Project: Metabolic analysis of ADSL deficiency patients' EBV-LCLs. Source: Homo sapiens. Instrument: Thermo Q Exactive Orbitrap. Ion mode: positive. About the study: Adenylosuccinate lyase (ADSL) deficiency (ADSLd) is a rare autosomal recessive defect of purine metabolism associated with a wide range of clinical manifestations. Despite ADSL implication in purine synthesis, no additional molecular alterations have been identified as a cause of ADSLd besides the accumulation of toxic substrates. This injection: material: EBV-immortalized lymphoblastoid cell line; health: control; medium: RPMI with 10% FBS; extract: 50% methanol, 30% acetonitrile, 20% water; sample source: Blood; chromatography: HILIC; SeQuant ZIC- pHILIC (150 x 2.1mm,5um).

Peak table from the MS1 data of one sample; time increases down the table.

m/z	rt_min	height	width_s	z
182.082	5.14	8.5e4	11	-
208.119	5.14	8.4e4	68	-
167.107	5.16	9.9e4	47	-
173.081	5.18	9.2e4	28	-
100.051	5.20	1.5e5	18	-
182.048	5.22	1.6e5	25	-
249.061	5.22	9.7e4	16	-
123.040	5.22	9.4e4	66	-
240.096	5.24	2.1e5	30	-
212.064	5.24	9.2e4	23	-
188.071	5.27	1.0e6	20	1
192.087	5.27	6.6e5	30	-
170.118	5.27	3.4e5	29	-
199.105	5.27	2.5e5	16	-
218.114	5.27	2.5e5	24	-
229.155	5.27	1.6e5	34	-
194.102	5.27	1.3e5	23	-
159.092	5.29	2.3e5	20	-
250.119	5.31	8.1e4	46	-
186.124	5.33	1.3e5	96	-
239.089	5.33	1.2e5	49	-
198.185	5.35	1.3e5	68	-
177.055	5.35	9.8e4	73	-
131.118	5.35	8.8e4	37	-
130.065	5.35	8.3e4	56	-
117.091	5.35	8.3e4	62	-
133.134	5.37	8.7e5	16	-
159.077	5.37	1.0e5	52	-
101.074	5.37	8.5e4	27	-
256.059	5.41	1.5e5	57	-
200.201	5.41	9.4e4	48	-
430.071	5.41	9.3e4	60	-
205.118	5.43	4.7e5	24	-
261.144	5.43	1.1e5	62	-
234.918	5.48	3.5e5	60	-
98.984	5.48	2.6e5	6	-
162.113	5.48	1.8e5	27	-
144.928	5.48	1.7e5	66	-
360.047	5.48	1.0e5	71	-
274.910	5.50	1.4e5	47	-
250.988	5.50	1.3e5	76	-
296.052	5.50	1.2e5	75	-
115.095	5.50	9.7e4	61	-
188.958	5.52	8.6e4	67	-
141.114	5.54	9.9e5	15	-
127.050	5.54	6.6e5	32	-
111.117	5.54	6.4e5	231	-
122.081	5.54	5.4e5	86	-
112.051	5.54	4.6e5	20	-
98.984	5.54	2.4e5	5	-
107.060	5.54	9.8e4	9	-
175.071	5.54	9.4e4	18	-
309.204	5.54	9.3e4	56	-
151.087	5.54	8.9e4	119	-
88.076	5.56	1.1e6	33	1
157.170	5.56	4.8e5	227	-
244.093	5.56	4.4e5	19	-
266.075	5.56	3.0e5	15	-
110.071	5.56	9.5e4	61	-
212.033	5.62	8.5e4	68	-
100.039	5.62	8.4e4	53	-
126.137	5.65	1.0e6	5	-
168.946	5.65	3.2e5	70	-
232.127	5.65	1.3e5	72	-
204.134	5.65	1.0e5	30	-
130.050	5.67	1.5e5	28	-
190.127	5.67	1.4e5	28	-
134.118	5.69	2.8e5	34	-
276.196	5.69	1.9e5	255	-
169.134	5.69	8.2e4	52	-
126.055	5.71	4.5e5	261	-
215.125	5.71	3.2e5	14	-
273.167	5.71	2.6e5	10	-
284.134	5.71	1.9e5	25	-
222.170	5.71	1.3e5	51	-
546.488	5.71	9.2e4	85	-
141.114	5.73	9.9e5	19	1
105.042	5.73	3.3e5	250	-
229.141	5.73	1.1e5	16	-
149.100	5.73	1.0e5	30	-
126.066	5.73	9.4e4	18	-
130.123	5.73	8.8e4	44	-
178.107	5.75	1.3e5	29	-
226.107	5.75	8.9e4	33	-
149.071	5.75	8.4e4	24	-
173.092	5.79	5.9e5	38	-
102.068	5.79	1.1e5	57	-
125.130	5.86	7.2e5	8	-
152.057	5.86	4.0e5	16	-
228.084	5.86	8.9e4	114	-
72.081	5.88	8.4e5	8	-
98.984	5.88	3.0e5	38	-
215.065	5.88	8.4e4	14	-
174.039	5.90	7.0e5	18	-
111.067	5.90	3.2e5	227	-
212.084	5.90	2.3e5	34	-
118.090	5.90	1.1e5	21	-
199.108	5.90	1.0e5	47	-
120.091	5.90	9.3e4	23	-
113.035	5.90	9.0e4	26	-
